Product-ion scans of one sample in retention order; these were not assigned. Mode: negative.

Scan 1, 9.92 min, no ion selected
{320.27, 100}|{359.19, 73}|{426.75, 68}|{580.15, 66}|{778.24, 46}
{447.50, 43}|{303.26, 32}|{805.50, 29}|{340.00, 27}|{315.07, 18}
{389.18, 18}|{910.00, 16}|{465.11, 12}|{531.00, 11}|{540.36, 9}
{630.00, 7}|{717.50, 7}|{564.71, 5}

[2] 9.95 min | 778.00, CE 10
{718.39, 100}|{255.25, 81}|{460.98, 62}|{480.26, 58}|{351.96, 56}
{420.98, 56}|{500.92, 48}|{777.96, 48}|{531.86, 46}|{450.10, 44}
{575.95, 44}|{488.94, 40}|{346.01, 38}|{403.98, 38}|{593.88, 38}
{738.03, 35}|{573.93, 33}|{657.84, 33}

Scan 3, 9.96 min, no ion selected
{341.53, 100}|{580.32, 85}|{776.93, 75}|{322.53, 56}|{404.79, 38}
{464.60, 38}|{457.76, 29}|{504.83, 27}|{395.75, 23}|{353.57, 21}
{744.57, 21}|{302.75, 17}|{805.24, 15}|{438.88, 12}|{718.50, 12}
{734.71, 12}|{642.36, 10}|{378.71, 6}

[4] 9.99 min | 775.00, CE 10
{774.87, 100}|{590.93, 63}|{570.89, 50}|{610.92, 49}|{550.95, 48}
{754.90, 48}|{614.92, 47}|{734.92, 44}|{530.97, 41}|{510.95, 40}
{714.90, 39}|{490.95, 37}|{694.91, 37}|{548.92, 36}|{634.91, 34}
{546.96, 34}|{526.98, 31}|{482.90, 29}

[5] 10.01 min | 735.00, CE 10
{734.90, 100}|{674.96, 42}|{694.93, 37}|{634.94, 30}|{550.91, 26}
{430.90, 25}|{554.92, 25}|{316.95, 24}|{482.91, 24}|{510.94, 24}
{422.95, 23}|{714.87, 23}|{398.96, 23}|{512.96, 22}|{468.88, 20}
{490.90, 20}|{574.93, 20}|{530.90, 19}

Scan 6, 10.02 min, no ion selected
{778.90, 100}|{359.03, 91}|{803.90, 91}|{439.73, 78}|{304.60, 52}
{404.22, 48}|{354.50, 43}|{322.57, 39}|{396.00, 39}|{463.25, 35}
{338.24, 30}|{345.40, 26}|{388.71, 26}|{702.12, 26}|{580.20, 17}
{637.50, 17}|{392.50, 13}|{427.50, 9}

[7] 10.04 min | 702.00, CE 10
{701.92, 100}|{447.92, 73}|{681.94, 69}|{362.96, 54}|{471.99, 52}
{342.94, 46}|{641.92, 45}|{578.03, 44}|{432.01, 43}|{581.99, 43}
{355.03, 38}|{434.00, 38}|{497.91, 35}|{381.98, 32}|{404.91, 31}
{457.98, 31}|{561.91, 31}|{313.98, 30}

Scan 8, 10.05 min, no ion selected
{358.64, 100}|{418.79, 94}|{398.00, 43}|{339.40, 39}|{427.62, 39}
{501.09, 39}|{531.64, 37}|{691.18, 22}|{323.25, 17}|{386.00, 17}
{778.33, 17}|{400.69, 11}|{637.64, 11}|{371.50, 9}|{378.80, 9}
{405.50, 9}|{472.20, 9}|{488.20, 9}

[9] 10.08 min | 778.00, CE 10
{777.94, 100}|{718.35, 50}|{301.05, 41}|{597.89, 39}|{553.89, 36}
{569.91, 36}|{464.01, 35}|{255.29, 33}|{354.96, 33}|{757.86, 33}
{388.05, 32}|{507.90, 32}|{654.10, 32}|{478.90, 30}|{637.96, 30}
{737.90, 30}|{567.89, 29}|{577.81, 29}

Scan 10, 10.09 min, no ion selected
{359.00, 100}|{338.62, 39}|{314.75, 37}|{372.00, 21}|{690.25, 17}
{779.75, 17}|{378.00, 14}|{790.60, 14}|{403.71, 10}|{463.00, 10}
{419.75, 9}|{546.00, 9}|{301.40, 7}|{428.60, 7}|{803.40, 7}
{565.00, 5}|{722.20, 5}|{825.20, 5}

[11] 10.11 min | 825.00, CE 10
{824.86, 100}|{450.91, 97}|{724.89, 79}|{520.89, 64}|{598.88, 63}
{764.90, 53}|{323.11, 49}|{576.89, 49}|{454.94, 48}|{440.95, 47}
{804.91, 47}|{540.86, 44}|{580.90, 42}|{415.01, 40}|{536.86, 40}
{458.81, 37}|{556.92, 37}|{444.87, 36}

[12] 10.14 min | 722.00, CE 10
{721.90, 100}|{473.23, 56}|{702.05, 50}|{537.95, 48}|{434.02, 43}
{497.90, 39}|{557.92, 38}|{404.02, 36}|{517.95, 36}|{621.95, 36}
{315.93, 32}|{383.00, 32}|{661.81, 31}|{383.98, 30}|{421.87, 30}
{539.96, 29}|{556.90, 29}|{456.00, 27}

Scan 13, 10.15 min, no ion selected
{359.39, 100}|{319.14, 77}|{403.88, 61}|{337.67, 46}|{467.80, 41}
{303.78, 36}|{446.76, 31}|{750.00, 30}|{424.82, 29}|{531.87, 16}
{370.82, 14}|{437.80, 14}|{667.00, 13}|{314.80, 11}|{387.50, 11}
{408.00, 11}|{778.00, 11}|{805.20, 11}

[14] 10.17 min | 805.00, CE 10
{804.86, 100}|{466.94, 77}|{784.94, 67}|{744.87, 65}|{704.98, 62}
{491.99, 52}|{580.93, 51}|{644.88, 51}|{494.93, 49}|{403.09, 48}
{436.95, 48}|{637.25, 48}|{384.99, 46}|{389.08, 43}|{534.89, 43}
{490.96, 42}|{618.90, 42}|{666.95, 42}

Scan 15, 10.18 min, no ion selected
{382.10, 100}|{426.00, 100}|{445.57, 74}|{319.95, 70}|{517.25, 52}
{358.85, 46}|{646.46, 28}|{805.00, 28}|{314.50, 22}|{406.18, 22}
{540.64, 22}|{323.44, 17}|{522.88, 13}|{559.60, 13}|{491.15, 11}
{334.50, 9}|{693.29, 7}|{814.29, 7}

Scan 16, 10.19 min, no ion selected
{358.90, 100}|{338.94, 54}|{320.00, 42}|{778.14, 31}|{385.25, 23}
{483.25, 23}|{407.88, 21}|{426.00, 21}|{629.25, 21}|{806.22, 21}
{913.00, 21}|{334.50, 18}|{561.31, 14}|{462.00, 11}|{398.50, 8}
{403.44, 8}|{448.60, 8}|{593.40, 8}

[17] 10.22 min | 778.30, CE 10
{255.23, 100}|{718.39, 92}|{480.23, 71}|{778.17, 45}|{718.00, 30}
{574.01, 21}|{524.04, 20}|{341.75, 18}|{495.10, 18}|{299.18, 17}
{593.98, 17}|{698.87, 15}|{758.81, 15}|{319.21, 13}|{413.93, 13}
{525.89, 13}|{319.01, 13}|{551.90, 13}

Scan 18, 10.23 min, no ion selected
{470.25, 100}|{358.89, 87}|{391.62, 80}|{320.90, 77}|{378.71, 73}
{910.45, 70}|{340.26, 63}|{409.50, 60}|{778.33, 57}|{444.33, 47}
{672.31, 47}|{805.46, 47}|{403.00, 40}|{452.40, 40}|{637.40, 40}
{421.25, 27}|{398.22, 23}|{504.11, 23}

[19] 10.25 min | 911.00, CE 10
{910.84, 100}|{488.83, 68}|{436.95, 59}|{644.85, 59}|{305.06, 55}
{390.89, 54}|{686.89, 50}|{810.85, 45}|{646.98, 43}|{677.01, 41}
{431.00, 38}|{510.90, 38}|{318.98, 36}|{673.03, 34}|{381.00, 32}
{425.04, 32}|{600.90, 32}|{763.05, 32}

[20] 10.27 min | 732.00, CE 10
{731.93, 100}|{671.86, 51}|{631.90, 43}|{711.89, 42}|{611.92, 35}
{391.96, 25}|{507.98, 24}|{469.96, 22}|{571.92, 22}|{527.88, 21}
{541.94, 20}|{547.90, 20}|{371.91, 18}|{585.95, 18}|{605.94, 18}
{691.91, 18}|{348.04, 18}|{455.85, 18}

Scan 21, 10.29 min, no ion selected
{358.68, 100}|{302.40, 29}|{448.00, 29}|{778.12, 24}|{323.36, 22}
{402.36, 21}|{465.00, 18}|{637.86, 18}|{709.22, 16}|{805.85, 16}
{319.35, 15}|{379.83, 13}|{483.50, 10}|{397.40, 9}|{534.85, 7}
{850.36, 7}|{342.71, 4}

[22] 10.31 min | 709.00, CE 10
{708.93, 100}|{688.93, 62}|{628.90, 46}|{484.96, 45}|{424.91, 36}
{464.93, 36}|{303.02, 35}|{255.25, 33}|{588.90, 32}|{668.93, 32}
{542.95, 30}|{334.95, 29}|{544.90, 28}|{524.91, 27}|{254.25, 25}
{516.99, 25}|{648.94, 25}|{462.97, 23}

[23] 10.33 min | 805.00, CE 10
{600.85, 100}|{725.01, 100}|{281.19, 75}|{804.85, 71}|{488.94, 69}
{492.93, 67}|{513.06, 67}|{784.84, 65}|{424.94, 60}|{367.00, 56}
{392.92, 50}|{474.88, 50}|{704.90, 50}|{598.92, 48}|{572.88, 46}
{576.84, 46}|{764.91, 46}|{349.30, 44}

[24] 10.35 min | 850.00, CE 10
{810.00, 100}|{849.89, 92}|{829.90, 90}|{299.29, 75}|{565.95, 75}
{434.86, 65}|{669.91, 60}|{605.91, 58}|{789.83, 58}|{483.96, 55}
{517.96, 55}|{685.95, 55}|{384.17, 52}|{427.95, 52}|{361.92, 50}
{530.96, 50}|{589.85, 50}|{769.89, 50}

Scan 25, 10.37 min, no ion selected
{358.72, 100}|{422.20, 79}|{777.62, 79}|{302.12, 72}|{335.00, 72}
{379.50, 55}|{718.80, 55}|{432.00, 52}|{738.00, 41}|{822.60, 41}
{406.82, 34}|{496.43, 34}|{695.00, 28}|{463.24, 24}|{708.76, 24}
{403.40, 21}|{484.60, 21}|{746.60, 21}

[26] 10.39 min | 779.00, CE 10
{778.88, 100}|{758.85, 95}|{554.88, 62}|{494.92, 53}|{658.90, 48}
{678.90, 46}|{255.25, 43}|{524.97, 43}|{615.00, 43}|{618.84, 43}
{718.83, 43}|{329.09, 41}|{638.91, 41}|{698.90, 41}|{599.06, 40}
{634.86, 38}|{486.99, 37}|{516.91, 37}

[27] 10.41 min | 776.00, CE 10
{775.95, 100}|{755.86, 67}|{635.93, 61}|{255.30, 44}|{571.90, 38}
{591.92, 36}|{491.96, 32}|{447.95, 31}|{478.97, 29}|{541.86, 29}
{487.99, 29}|{715.90, 29}|{469.93, 28}|{551.92, 28}|{519.86, 27}
{531.96, 27}|{675.85, 27}|{503.87, 25}

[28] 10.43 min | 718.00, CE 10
{717.86, 100}|{573.95, 60}|{597.86, 57}|{368.04, 47}|{433.93, 43}
{578.10, 34}|{677.90, 33}|{400.96, 31}|{513.90, 28}|{459.99, 24}
{380.95, 23}|{512.16, 23}|{533.90, 23}|{384.05, 22}|{282.24, 19}
{416.93, 19}|{558.03, 19}|{617.87, 19}

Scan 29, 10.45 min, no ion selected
{342.32, 100}|{400.92, 94}|{358.89, 90}|{777.86, 90}|{321.86, 77}
{394.67, 77}|{301.36, 65}|{534.00, 58}|{511.12, 52}|{333.31, 45}
{418.32, 35}|{374.43, 32}|{745.00, 26}|{349.40, 19}|{378.71, 19}
{408.60, 19}|{423.29, 19}|{639.40, 19}

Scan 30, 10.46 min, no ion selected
{342.20, 100}|{399.12, 79}|{303.09, 72}|{339.22, 43}|{378.00, 43}
{590.33, 30}|{525.00, 28}|{806.00, 25}|{420.60, 23}|{513.00, 23}
{646.43, 19}|{426.75, 15}|{491.50, 13}|{314.29, 11}|{358.50, 11}
{382.60, 11}|{404.00, 8}|{790.20, 8}

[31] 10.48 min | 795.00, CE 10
{794.89, 100}|{476.90, 38}|{630.95, 37}|{674.90, 34}|{570.88, 33}
{304.94, 32}|{415.04, 31}|{550.95, 31}|{754.95, 30}|{400.97, 27}
{420.97, 27}|{452.98, 27}|{650.95, 27}|{774.94, 26}|{590.91, 25}
{471.03, 25}|{465.04, 23}|{540.92, 23}

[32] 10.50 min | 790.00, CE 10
{789.89, 100}|{545.93, 47}|{404.05, 45}|{625.92, 44}|{437.23, 40}
{556.04, 38}|{645.96, 37}|{769.92, 37}|{457.88, 34}|{616.81, 33}
{319.05, 31}|{472.94, 30}|{689.89, 30}|{729.84, 30}|{749.84, 30}
{465.95, 29}|{485.89, 29}|{323.10, 28}

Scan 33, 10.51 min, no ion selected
{531.40, 100}|{499.93, 64}|{719.00, 36}|{318.33, 30}|{445.00, 30}
{353.50, 24}|{358.71, 22}|{300.20, 21}|{779.00, 21}|{335.00, 18}
{399.00, 18}|{341.17, 16}|{365.83, 15}|{744.57, 15}|{404.89, 10}
{807.50, 10}|{471.40, 9}|{382.20, 6}

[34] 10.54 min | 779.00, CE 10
{778.82, 100}|{718.89, 76}|{594.95, 73}|{529.05, 70}|{516.90, 63}
{554.90, 48}|{526.87, 44}|{494.93, 39}|{634.82, 38}|{515.01, 37}
{317.00, 36}|{339.03, 36}|{562.89, 36}|{492.91, 34}|{614.90, 34}
{658.85, 34}|{758.91, 34}|{505.00, 33}

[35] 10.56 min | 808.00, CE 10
{727.92, 100}|{807.88, 95}|{337.90, 61}|{808.30, 59}|{543.98, 57}
{477.00, 55}|{640.03, 52}|{659.70, 48}|{767.91, 48}|{787.99, 48}
{312.20, 45}|{353.00, 45}|{397.95, 45}|{459.93, 45}|{380.02, 41}
{599.85, 41}|{548.91, 39}|{373.95, 36}

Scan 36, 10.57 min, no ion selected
{359.13, 100}|{381.17, 71}|{777.85, 61}|{805.17, 50}|{339.75, 47}
{419.40, 47}|{397.38, 34}|{405.40, 32}|{492.18, 26}|{302.00, 21}
{320.73, 21}|{574.75, 21}|{834.50, 21}|{447.00, 16}|{350.20, 11}
{457.20, 11}|{514.80, 11}|{554.00, 11}

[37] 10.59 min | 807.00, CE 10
{807.31, 100}|{642.97, 81}|{726.98, 76}|{319.00, 70}|{806.87, 67}
{746.88, 52}|{622.89, 51}|{518.95, 47}|{496.96, 46}|{582.94, 41}
{317.03, 38}|{494.99, 38}|{786.98, 38}|{395.05, 36}|{478.96, 36}
{516.85, 36}|{600.96, 36}|{399.13, 35}

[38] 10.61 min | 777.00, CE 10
{776.90, 100}|{528.88, 39}|{636.92, 39}|{756.89, 34}|{657.00, 32}
{420.91, 31}|{412.99, 30}|{676.96, 30}|{344.99, 28}|{466.91, 28}
{692.93, 27}|{494.90, 26}|{341.04, 25}|{524.95, 24}|{716.89, 24}
{736.90, 24}|{438.95, 22}|{612.90, 22}

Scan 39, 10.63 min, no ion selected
{358.88, 100}|{532.12, 95}|{419.29, 86}|{399.70, 50}|{362.69, 33}
{338.79, 31}|{315.09, 29}|{489.00, 29}|{521.00, 29}|{806.83, 26}
{509.57, 24}|{694.82, 24}|{947.43, 24}|{427.83, 21}|{710.00, 21}
{342.75, 19}|{301.33, 17}|{321.12, 14}

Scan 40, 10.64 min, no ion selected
{429.09, 100}|{449.62, 92}|{302.92, 63}|{340.00, 25}|{818.90, 25}
{358.00, 20}|{719.50, 18}|{314.78, 17}|{319.67, 15}|{402.50, 15}
{324.00, 12}|{364.60, 9}|{560.40, 9}|{570.88, 9}|{418.64, 8}
{664.50, 3}

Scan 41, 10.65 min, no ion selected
{778.65, 100}|{420.03, 94}|{315.00, 84}|{358.87, 72}|{805.83, 69}
{469.80, 62}|{325.00, 50}|{342.18, 47}|{399.40, 47}|{407.00, 41}
{301.33, 34}|{362.82, 31}|{500.00, 28}|{528.00, 28}|{533.60, 19}
{746.60, 19}|{718.64, 16}|{378.00, 12}

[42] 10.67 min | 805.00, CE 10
{804.89, 100}|{784.86, 68}|{764.90, 46}|{640.86, 43}|{491.05, 42}
{420.95, 36}|{580.91, 34}|{517.03, 31}|{560.91, 31}|{536.95, 27}
{456.89, 26}|{660.93, 25}|{305.01, 25}|{362.96, 24}|{510.91, 24}
{487.07, 23}|{600.92, 23}|{637.01, 23}

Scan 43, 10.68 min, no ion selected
{339.20, 100}|{719.14, 100}|{302.60, 97}|{358.88, 71}|{322.00, 59}
{542.91, 53}|{399.22, 44}|{744.50, 35}|{805.88, 35}|{779.08, 26}
{314.50, 24}|{729.29, 9}|{512.50, 6}

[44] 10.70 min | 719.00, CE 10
{718.88, 100}|{719.38, 100}|{659.40, 90}|{534.97, 43}|{389.15, 40}
{678.93, 40}|{698.85, 36}|{559.00, 31}|{574.95, 27}|{369.07, 27}
{361.14, 24}|{472.87, 23}|{598.85, 23}|{339.02, 22}|{370.96, 22}
{253.15, 21}|{438.89, 21}|{555.05, 21}

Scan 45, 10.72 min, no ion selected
{719.88, 100}|{359.13, 84}|{337.71, 55}|{773.72, 31}|{410.33, 27}
{302.00, 24}|{344.00, 24}|{353.60, 24}|{551.86, 24}|{559.50, 22}
{713.00, 18}|{387.25, 16}|{778.89, 14}|{379.64, 10}|{532.36, 10}
{769.50, 8}|{807.00, 8}|{373.71, 6}

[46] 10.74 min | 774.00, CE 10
{773.90, 100}|{713.91, 85}|{609.91, 69}|{753.83, 65}|{453.92, 58}
{314.06, 51}|{649.89, 51}|{416.93, 43}|{733.92, 43}|{541.88, 42}
{549.94, 40}|{411.06, 38}|{415.04, 38}|{442.03, 38}|{461.94, 36}
{299.02, 33}|{569.89, 33}|{593.89, 33}

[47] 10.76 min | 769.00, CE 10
{768.90, 100}|{524.95, 98}|{628.89, 72}|{504.97, 62}|{455.00, 61}
{540.92, 61}|{544.95, 58}|{728.91, 56}|{388.90, 53}|{580.90, 51}
{500.86, 48}|{303.28, 45}|{476.90, 45}|{564.91, 45}|{416.90, 43}
{440.94, 43}|{582.94, 43}|{396.98, 42}

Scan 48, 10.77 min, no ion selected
{400.91, 100}|{779.10, 69}|{358.89, 61}|{720.43, 51}|{392.25, 39}
{427.18, 31}|{534.12, 31}|{463.31, 24}|{804.31, 24}|{321.75, 20}
{408.00, 20}|{301.58, 15}|{582.00, 10}|{314.20, 7}|{348.00, 7}
{456.00, 7}|{378.71, 5}|{663.50, 3}

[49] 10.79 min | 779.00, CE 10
{758.86, 100}|{618.85, 99}|{535.01, 91}|{554.90, 88}|{556.88, 86}
{572.96, 80}|{778.86, 74}|{425.06, 70}|{574.89, 68}|{351.03, 66}
{478.95, 65}|{488.86, 65}|{492.99, 62}|{514.89, 61}|{674.91, 61}
{594.88, 59}|{490.92, 58}|{658.84, 50}

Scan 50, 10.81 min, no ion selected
{399.05, 100}|{553.40, 92}|{662.40, 85}|{418.43, 77}|{338.86, 65}
{451.36, 65}|{634.64, 65}|{805.14, 65}|{352.12, 62}|{777.50, 62}
{722.88, 50}|{374.00, 46}|{390.00, 46}|{314.93, 38}|{334.93, 38}
{302.18, 35}|{751.18, 35}|{433.25, 31}

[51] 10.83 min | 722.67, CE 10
{227.22, 100}|{662.36, 75}|{452.21, 51}|{663.04, 10}|{428.93, 9}
{255.22, 9}|{434.10, 8}|{722.81, 8}|{332.96, 7}|{563.07, 7}
{363.23, 6}|{594.90, 6}|{479.01, 6}|{723.00, 6}|{227.70, 6}
{414.86, 6}|{576.88, 6}|{305.10, 5}

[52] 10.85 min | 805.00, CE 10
{391.00, 100}|{804.92, 60}|{784.92, 29}|{394.95, 28}|{545.05, 28}
{520.91, 23}|{510.88, 21}|{644.94, 21}|{402.94, 20}|{432.98, 19}
{618.81, 19}|{426.98, 16}|{640.86, 15}|{381.08, 13}|{388.96, 13}
{464.91, 13}|{536.92, 13}|{542.83, 13}

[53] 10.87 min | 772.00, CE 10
{771.93, 100}|{711.91, 72}|{712.36, 59}|{751.90, 59}|{416.06, 56}
{731.94, 53}|{545.90, 48}|{527.92, 45}|{535.89, 45}|{692.00, 44}
{483.88, 38}|{392.05, 34}|{413.95, 32}|{607.90, 32}|{683.95, 31}
{563.90, 30}|{571.98, 30}|{650.03, 30}

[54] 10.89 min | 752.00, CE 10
{751.88, 100}|{377.05, 40}|{711.84, 35}|{507.90, 32}|{423.96, 29}
{444.98, 26}|{567.81, 26}|{731.96, 26}|{465.87, 25}|{607.98, 24}
{407.95, 22}|{494.91, 22}|{541.84, 22}|{651.93, 22}|{496.96, 21}
{631.97, 21}|{220.03, 18}|{341.93, 18}

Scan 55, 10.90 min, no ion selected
{358.00, 100}|{322.84, 52}|{402.82, 34}|{748.41, 30}|{573.33, 26}
{302.75, 21}|{421.33, 21}|{492.27, 19}|{690.00, 19}|{522.88, 17}
{773.25, 17}|{777.60, 16}|{400.00, 15}|{339.57, 10}|{387.18, 10}
{451.64, 10}|{673.42, 9}|{514.75, 8}

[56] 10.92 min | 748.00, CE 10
{688.35, 100}|{227.21, 54}|{253.21, 41}|{478.19, 27}|{452.20, 7}
{500.95, 7}|{687.45, 6}|{688.95, 6}|{567.92, 5}|{647.84, 5}
{747.86, 5}|{484.02, 4}|{460.23, 4}|{539.85, 4}|{452.52, 3}
{474.12, 3}|{523.96, 3}|{225.22, 3}

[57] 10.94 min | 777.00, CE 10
{776.98, 100}|{347.07, 87}|{612.91, 84}|{532.97, 78}|{352.95, 73}
{756.93, 64}|{593.00, 62}|{380.94, 60}|{394.97, 53}|{462.95, 53}
{528.87, 49}|{461.95, 47}|{523.00, 47}|{736.85, 47}|{480.85, 44}
{632.95, 44}|{437.03, 40}|{616.85, 40}

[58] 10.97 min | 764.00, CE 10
{563.59, 100}|{763.85, 52}|{526.90, 49}|{345.11, 47}|{473.90, 44}
{663.91, 42}|{683.92, 36}|{619.89, 34}|{565.51, 31}|{393.92, 30}
{436.11, 30}|{451.93, 29}|{478.19, 24}|{303.28, 21}|{380.95, 21}
{427.04, 21}|{550.00, 21}|{703.94, 21}

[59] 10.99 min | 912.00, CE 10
{607.90, 100}|{912.06, 94}|{543.01, 73}|{891.96, 69}|{552.97, 65}
{567.91, 63}|{871.95, 60}|{483.86, 55}|{529.83, 55}|{492.01, 53}
{541.95, 52}|{627.87, 52}|{852.13, 52}|{560.91, 48}|{667.90, 47}
{745.84, 47}|{445.97, 45}|{538.04, 45}

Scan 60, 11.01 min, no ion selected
{748.74, 100}|{388.60, 71}|{358.79, 31}|{342.29, 29}|{513.00, 26}
{464.00, 24}|{733.00, 22}|{322.88, 21}|{352.69, 21}|{424.30, 21}
{805.67, 21}|{318.00, 18}|{378.60, 18}|{409.57, 15}|{688.20, 15}
{339.83, 13}|{448.00, 12}|{470.00, 12}

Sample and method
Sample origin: Mus musculus
MS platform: ABI Sciex 5500 QTrap
Sample: material: embryonic eye lens; time: embryonic day 18.5; method: precursor scan 255, negative mode, C18; genotype: Gpx4 knockout; sample source: Eye lens tissue; chromatography: Reversed phase; Thermo Accucore C18 (100 x 4.6mm, 2um)
Data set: Deficiency in glutathione peroxidase 4 (GPX4) results in abnormal lens development and newborn cataract
